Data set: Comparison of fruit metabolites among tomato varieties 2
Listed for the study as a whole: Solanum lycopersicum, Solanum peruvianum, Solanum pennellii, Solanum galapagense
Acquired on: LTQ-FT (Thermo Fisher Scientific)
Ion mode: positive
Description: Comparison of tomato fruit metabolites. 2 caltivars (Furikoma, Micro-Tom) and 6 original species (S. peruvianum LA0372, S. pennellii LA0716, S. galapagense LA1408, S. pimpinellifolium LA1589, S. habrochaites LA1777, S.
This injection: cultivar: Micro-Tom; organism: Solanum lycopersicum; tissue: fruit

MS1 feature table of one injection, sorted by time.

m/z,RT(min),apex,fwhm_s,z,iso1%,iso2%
835.417,2.57,8.7e3,26,-,-,-
811.887,2.57,8.2e3,15,-,-,-
641.274,2.57,7.8e3,17,-,-,-
553.586,2.57,6.5e3,18,-,-,-
610.242,2.57,5.9e3,12,-,-,-
821.909,2.62,6.5e3,14,-,-,-
310.995,2.62,4.8e3,17,-,-,-
267.951,2.65,4.8e4,9,-,-,-
376.034,2.65,9.7e3,29,-,-,-
1218.584,2.67,1.3e4,15,-,-,-
818.899,2.70,6.5e3,18,-,-,-
266.958,2.70,5.7e3,18,-,-,-
1125.695,2.72,6.7e3,11,-,-,-
1115.576,2.75,6.4e3,15,-,-,-
267.951,2.77,5.1e4,22,-,-,-
612.293,2.77,8.3e3,34,-,-,-
819.920,2.77,7.9e3,11,-,-,-
359.744,2.77,6.1e3,20,-,-,-
810.379,2.80,4.2e4,15,-,-,-
1360.765,2.80,8.2e3,12,-,-,-
1125.689,2.80,7.8e3,23,-,-,-
818.396,2.80,7.4e3,24,-,-,-
378.031,2.82,7.3e3,11,-,-,-
571.331,2.87,6.8e3,17,-,-,-
610.245,2.87,4.3e3,14,-,-,-
236.184,2.90,3.2e4,18,-,-,-
1219.585,2.90,7.4e3,28,-,-,-
1080.901,2.90,7.1e3,9,-,-,-
309.005,2.92,4.5e4,21,-,-,-
359.749,2.92,7.5e3,42,-,-,-
309.988,2.92,5.5e3,39,-,-,-
609.524,2.95,2.6e3,20,-,-,-
377.042,2.97,8.0e3,48,-,-,-
307.990,3.00,3.5e3,11,-,-,-
1114.570,3.05,1.0e4,8,-,-,-
821.414,3.05,6.6e3,70,-,-,-
307.991,3.05,5.1e3,31,-,-,-
215.849,3.08,7.0e3,40,-,-,-
610.316,3.08,4.2e3,53,-,-,-
308.009,3.08,4.0e3,9,-,-,-
641.275,3.13,9.2e3,22,-,-,-
553.253,3.13,6.9e3,13,-,-,-
269.810,3.16,8.2e3,31,-,-,-
579.273,3.18,7.0e3,23,-,-,-
540.954,3.24,6.9e3,13,-,-,-
810.972,3.29,6.0e3,21,-,-,-
378.042,3.29,5.0e3,11,-,-,-
378.036,3.32,6.7e4,79,-,-,-
378.031,3.32,8.7e3,31,-,-,-
312.999,3.34,1.7e4,33,-,-,-
309.005,3.37,5.0e4,28,-,-,-
830.397,3.37,1.1e4,27,-,-,-
553.931,3.37,1.0e4,30,-,-,-
540.604,3.37,4.6e3,14,-,-,-
1124.643,3.37,2.8e3,16,-,-,-
1125.697,3.39,9.1e3,22,-,-,-
612.292,3.45,1.2e4,22,-,-,-
309.008,3.45,5.7e3,25,-,-,-
236.185,3.47,2.9e4,9,-,-,-
1115.062,3.47,1.7e4,11,2,82,-
376.035,3.47,1.1e4,19,-,-,-
1219.566,3.47,8.3e3,22,-,-,-
376.044,3.47,4.3e3,17,-,-,-
818.395,3.50,8.3e3,19,-,-,-
1123.645,3.50,6.2e3,22,-,-,-
1361.769,3.52,7.8e3,14,-,-,-
265.951,3.52,6.8e3,14,-,-,-
1080.561,3.55,6.2e3,8,-,-,-
308.978,3.55,3.0e3,16,-,-,-
821.417,3.60,6.7e3,13,-,-,-
308.009,3.60,4.9e3,9,-,-,-
830.399,3.63,1.2e4,9,-,-,-
810.900,3.65,5.8e4,13,-,-,-
266.958,3.65,6.0e3,16,-,-,-
812.925,3.68,4.9e3,9,-,-,-
553.262,3.76,5.6e4,11,3,62,-
540.613,3.76,4.0e4,6,3,82,-
570.327,3.76,3.5e4,16,-,-,-
1103.707,3.76,2.5e4,26,-,-,-
834.412,3.76,2.4e4,8,2,101,-
1118.731,3.76,2.3e4,48,1,53,-
380.034,3.76,2.3e4,45,-,-,-
609.241,3.76,1.7e4,16,-,-,-
415.450,3.76,1.4e4,19,-,-,-
1114.563,3.76,1.3e4,34,2,153,-
1360.765,3.76,1.3e4,11,2,144,-
625.279,3.76,1.3e4,39,-,-,-
415.198,3.76,1.3e4,19,-,-,-
376.034,3.76,1.2e4,25,-,-,-
379.040,3.76,1.2e4,9,-,-,-
810.971,3.76,8.7e3,8,-,-,-
810.936,3.78,5.2e4,9,-,-,-
1217.565,3.78,3.2e4,36,1,62,-
269.948,3.78,2.0e4,20,-,-,-
579.271,3.78,1.3e4,16,-,-,-
553.588,3.78,9.0e3,36,-,-,-
1124.690,3.81,2.2e4,70,-,-,-
1139.655,3.81,1.5e4,8,-,-,-
1217.512,3.81,8.5e3,19,1,96,-
1080.895,3.84,6.7e3,14,-,-,-
821.414,3.94,1.1e4,9,-,-,-
1118.743,3.96,1.0e4,11,-,-,-
539.616,3.96,8.4e3,9,-,-,-
1123.697,3.99,2.1e4,25,-,-,-
611.278,4.02,1.2e4,23,-,-,-
1080.562,4.02,6.4e3,9,-,-,-
812.925,4.04,8.8e3,25,-,-,-
378.031,4.09,8.9e3,61,-,-,-
830.399,4.09,8.1e3,20,-,-,-
267.948,4.09,7.6e3,17,-,-,-
311.002,4.12,6.5e4,14,-,-,-
309.005,4.12,6.3e4,23,-,-,-
1101.715,4.12,5.6e4,25,1,64,-
1217.580,4.12,2.2e4,25,1,73,48
415.200,4.12,2.1e4,11,-,-,-
311.992,4.12,2.0e4,16,-,-,-
811.905,4.12,2.0e4,56,-,-,-
415.450,4.12,1.3e4,34,-,-,-
1115.567,4.12,1.3e4,36,-,-,-
558.588,4.12,1.2e4,70,-,-,-
539.624,4.12,9.6e3,23,-,-,-
1495.759,4.12,9.5e3,9,-,-,-
308.009,4.12,5.3e3,48,-,-,-
267.952,4.14,5.0e4,13,-,-,-
835.423,4.14,5.4e3,14,-,-,-
608.272,4.14,4.8e3,11,-,-,-
415.445,4.14,3.9e3,9,-,-,-
810.469,4.17,4.0e3,16,-,-,-
265.955,4.28,4.8e4,6,-,-,-
359.751,4.28,1.1e4,33,-,-,-
553.264,4.35,3.2e4,69,-,-,-
830.391,4.35,6.8e3,14,-,-,-
377.043,4.38,8.6e3,22,-,-,-
1124.648,4.38,5.2e3,11,-,-,-
310.006,4.38,4.7e3,27,-,-,-
265.955,4.41,5.0e4,27,-,-,-
579.271,4.41,7.1e3,34,-,-,-
810.383,4.43,4.7e4,12,-,-,-
1114.560,4.43,1.4e4,9,-,-,-
378.031,4.43,8.7e3,20,-,-,-
309.987,4.43,5.6e3,44,-,-,-
611.277,4.46,9.7e3,30,-,-,-
313.994,4.46,8.6e3,33,-,-,-
269.814,4.46,6.4e3,9,-,-,-
810.972,4.46,4.4e3,31,-,-,-
641.274,4.48,5.1e3,12,-,-,-
309.005,4.51,5.2e4,27,-,-,-
539.622,4.54,7.8e3,11,-,-,-
269.949,4.59,1.1e4,17,-,-,-
236.185,4.62,3.2e4,9,-,-,-
553.933,4.62,1.2e4,22,-,-,-
571.331,4.62,7.7e3,19,-,-,-
553.602,4.64,2.8e4,13,-,-,-
1218.586,4.64,1.2e4,13,-,-,-
359.746,4.64,9.1e3,70,-,-,-
539.613,4.64,8.4e3,9,-,-,-
236.184,4.75,3.4e4,11,-,-,-
1080.557,4.75,7.1e3,11,3,133,-
1118.686,4.75,4.6e3,14,-,-,-
810.345,4.77,1.0e4,11,-,-,-
1101.705,4.80,6.2e4,59,-,-,-
311.002,4.80,5.5e4,41,-,-,-
376.039,4.80,5.4e4,19,1,20,-
810.938,4.80,3.4e4,52,-,-,-
380.034,4.80,1.8e4,44,-,-,-
312.999,4.80,1.8e4,20,-,-,-
1361.269,4.80,1.6e4,45,-,-,-
1101.663,4.80,1.1e4,19,-,-,-
625.278,4.80,9.6e3,19,-,-,-
821.407,4.80,9.0e3,20,-,-,-
265.951,4.80,7.3e3,63,-,-,-
1124.644,4.80,4.9e3,17,-,-,-
309.987,4.80,4.4e3,16,-,-,-
265.954,4.82,5.9e4,50,-,-,-
309.005,4.82,5.5e4,42,-,-,-
834.415,4.82,1.4e4,110,1,58,-
611.278,4.82,1.2e4,11,-,-,-
310.998,4.82,9.5e3,30,-,-,-
819.920,4.82,6.7e3,47,-,-,-
267.952,4.85,5.2e4,33,-,-,-
571.330,4.85,5.6e3,16,-,-,-
307.991,4.85,5.0e3,63,-,-,-
1114.567,4.87,1.1e4,47,-,-,-
547.939,4.90,5.9e3,25,-,-,-
1102.666,4.93,7.2e3,78,-,-,-
1125.693,4.95,1.0e4,47,-,-,-
311.002,4.98,4.4e4,8,-,-,-
265.956,5.01,3.7e4,14,-,-,-
394.322,5.03,5.0e3,14,-,-,-
267.951,5.06,4.8e4,13,-,-,-
236.184,5.06,3.1e4,16,-,-,-
539.621,5.06,1.1e4,20,-,-,-
610.317,5.06,3.8e3,20,-,-,-
312.001,5.06,3.7e3,8,-,-,-
269.812,5.08,7.5e3,13,-,-,-
1360.772,5.11,5.8e3,12,-,-,-
313.992,5.14,1.2e4,17,-,-,-
359.751,5.14,8.0e3,24,-,-,-
578.313,5.14,6.8e3,13,-,-,-
611.278,5.19,9.6e3,24,-,-,-
